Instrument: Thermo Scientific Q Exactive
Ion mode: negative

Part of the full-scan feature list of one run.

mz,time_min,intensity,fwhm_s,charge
401.200,2.75,2.2e5,4,-
213.963,2.75,2.1e5,3,-
263.013,2.75,2.0e5,2,-
164.035,2.75,2.0e5,2,-
715.607,2.75,1.9e5,2,-
450.206,2.75,1.8e5,2,-
313.111,2.75,1.8e5,2,-
327.127,2.75,1.7e5,6,-
188.986,2.75,1.5e5,2,-
363.074,2.75,1.3e5,2,-
233.012,2.75,1.1e5,4,-
309.101,2.75,6.8e5,4,-
392.266,2.75,6.8e5,5,-
372.274,2.75,6.2e5,6,-
496.272,2.75,4.6e5,6,-
337.168,2.75,3.6e5,7,-
263.122,2.75,2.4e5,6,-
237.149,2.75,2.0e5,7,-
208.043,2.75,1.9e5,4,-
667.532,2.76,7.5e5,4,1
203.002,2.76,4.7e5,5,-
609.509,2.76,4.3e5,7,-
429.195,2.76,4.1e5,6,-
217.017,2.76,3.3e5,5,-
660.549,2.76,3.2e5,4,-
150.056,2.76,2.6e5,5,-
412.343,2.76,2.6e5,4,-
250.993,2.76,2.5e5,3,-
616.223,2.76,2.2e5,3,-
283.114,2.76,2.1e5,6,-
259.969,2.76,2.0e5,3,-
97.450,2.76,2.0e5,4,-
394.280,2.76,8.7e5,6,-
339.199,2.76,4.9e5,5,-
695.564,2.76,4.6e5,3,-
262.002,2.76,4.2e5,6,-
116.928,2.76,3.7e5,8,-
556.331,2.76,3.5e5,5,-
79.957,2.76,3.3e5,3,-
243.992,2.76,2.9e5,3,-
330.273,2.76,2.8e5,6,-
288.018,2.76,2.6e5,3,-
111.979,2.76,2.6e5,3,-
669.162,2.76,2.5e5,2,-
190.014,2.76,2.3e5,2,-
321.171,2.76,2.1e5,2,-
133.991,2.76,2.0e5,2,-
265.074,2.77,6.6e5,36,-
530.278,2.77,3.7e5,4,-
687.578,2.77,3.0e5,5,-
652.294,2.77,2.9e5,3,-
455.175,2.77,2.0e5,2,-
561.309,2.77,2.0e5,5,-
180.038,2.77,1.8e5,4,-
188.075,2.77,1.8e5,6,-
333.206,2.77,1.7e5,2,-
224.032,2.77,1.4e5,2,-
96.960,2.77,7.3e5,6,-
257.239,2.77,7.1e5,8,-
393.300,2.77,3.5e5,5,-
410.222,2.77,3.0e5,5,-
848.381,2.77,2.7e5,2,-
373.278,2.77,2.0e5,3,-
137.986,2.77,1.8e5,3,-
93.034,2.78,7.0e5,6,-
297.614,2.78,6.4e5,6,2
297.243,2.78,6.0e5,6,1
357.206,2.78,5.5e5,5,1
373.258,2.78,4.4e5,7,-
503.207,2.78,4.2e5,5,-
423.687,2.78,3.8e5,4,2
509.122,2.78,3.4e5,6,-
315.254,2.78,2.5e5,8,-
599.245,2.78,2.0e5,2,-
111.975,2.78,2.0e5,6,-
238.018,2.78,1.8e5,5,-
666.534,2.78,1.8e5,2,-
108.045,2.78,1.7e5,6,-
594.240,2.78,9.1e5,6,1
659.547,2.78,5.3e5,5,-
371.281,2.78,5.2e5,5,-
137.024,2.78,3.7e5,7,-
451.205,2.78,3.5e5,4,-
135.012,2.78,2.9e5,4,-
415.139,2.78,2.8e5,7,-
299.044,2.78,2.6e5,4,-
407.257,2.78,2.3e5,2,-
110.938,2.78,2.3e5,7,-
275.045,2.78,1.7e5,6,-
432.304,2.79,9.6e5,6,-
586.512,2.79,4.9e5,7,-
453.203,2.79,4.0e5,4,-
376.269,2.79,3.2e5,7,-
168.066,2.79,2.5e5,5,-
112.980,2.79,1.8e5,4,-
181.017,2.79,1.8e5,3,-
356.157,2.79,2.2e5,2,-
228.205,2.79,2.2e5,3,-
390.053,2.80,6.1e5,2,-
267.090,2.80,5.7e5,26,-
417.056,2.80,5.6e5,2,-
451.305,2.80,4.4e5,5,1
218.977,2.80,3.8e5,5,-
298.046,2.80,3.5e5,3,-
771.504,2.80,2.7e5,2,-
199.134,2.80,2.6e5,13,-
803.494,2.80,1.9e5,5,-
335.222,2.80,1.8e5,9,-
448.065,2.80,1.5e5,4,-
449.173,2.80,8.7e5,5,1
495.120,2.80,5.6e5,4,1
547.294,2.80,5.5e5,8,1
611.958,2.80,4.1e5,3,-
403.190,2.80,1.9e5,2,-
110.938,2.80,1.8e5,4,-
375.042,2.80,1.8e5,3,-
139.076,2.80,1.6e5,11,-
488.404,2.80,1.5e5,3,-
504.210,2.80,1.5e5,4,-
493.122,2.81,4.6e5,5,1
459.202,2.81,4.0e5,5,-
485.384,2.81,3.6e5,10,-
457.186,2.81,3.3e5,4,-
459.369,2.81,2.8e5,5,-
280.127,2.81,2.6e5,4,-
315.057,2.81,2.5e5,4,-
293.139,2.81,1.9e5,3,-
347.244,2.81,1.6e5,3,-
479.337,2.81,1.6e5,8,-
171.012,2.81,1.3e5,7,-
333.228,2.81,5.1e5,5,-
743.472,2.81,5.1e5,4,1
461.347,2.81,4.4e5,5,-
613.956,2.81,4.2e5,3,-
327.181,2.81,1.9e5,12,-
547.081,2.81,1.6e5,3,-
183.066,2.82,7.2e5,11,-
363.264,2.82,4.4e5,6,-
283.155,2.82,2.6e5,13,-
827.400,2.82,1.7e5,4,1
96.009,2.82,1.5e5,11,-
419.210,2.82,1.4e5,4,-
194.905,2.82,1.3e5,3,-
219.102,2.82,1.2e5,2,-
329.190,2.82,3.6e5,4,-
85.029,2.82,3.3e5,8,-
476.227,2.82,3.2e5,4,-
239.129,2.82,2.9e5,7,-
145.050,2.82,2.8e5,5,-
201.113,2.82,2.3e5,7,-
473.542,2.82,2.1e5,4,-
253.144,2.82,2.1e5,5,-
155.071,2.82,1.8e5,2,-
269.212,2.82,1.7e5,3,-
568.173,2.82,1.6e5,3,-
570.171,2.82,1.6e5,2,-
455.316,2.82,1.5e5,5,-
198.113,2.82,1.4e5,6,-
379.250,2.82,1.4e5,5,-
429.155,2.82,1.2e5,3,-
520.205,2.82,1.1e5,3,-
373.045,2.83,7.8e5,8,-
532.032,2.83,7.3e5,5,1
403.269,2.83,4.8e5,5,-
473.549,2.83,2.3e5,4,-
472.894,2.83,2.2e5,3,-
577.374,2.83,2.2e5,11,-
225.007,2.83,1.9e5,4,-
133.066,2.83,1.9e5,2,-
285.207,2.83,1.6e5,6,-
95.980,2.83,1.5e5,8,-
230.996,2.83,1.4e5,7,-
166.050,2.83,1.4e5,4,-
135.971,2.83,3.6e5,11,-
462.352,2.83,1.5e5,5,-
241.144,2.83,1.5e5,6,-
217.012,2.83,1.5e5,11,-
476.191,2.83,1.4e5,3,-
260.034,2.83,1.3e5,3,-
213.186,2.83,1.3e5,4,-
314.123,2.83,1.1e5,4,-
175.024,2.84,5.8e5,6,-
434.320,2.84,5.7e5,6,-
519.202,2.84,2.9e5,7,-
455.220,2.84,1.5e5,4,-
197.118,2.84,1.3e5,7,-
283.079,2.84,1.2e5,4,-
87.045,2.84,5.1e5,115,-
151.040,2.84,3.1e5,10,-
299.259,2.84,2.3e5,4,-
409.272,2.84,1.6e5,3,-
271.228,2.84,1.2e5,7,-
130.095,2.84,1.1e5,6,-
190.014,2.84,1.1e5,2,-
488.247,2.85,9.7e5,6,1
313.119,2.85,6.1e5,6,-
227.129,2.85,3.4e5,8,-
374.045,2.85,2.3e5,6,-
505.187,2.85,2.3e5,6,-
165.055,2.85,2.1e5,7,-
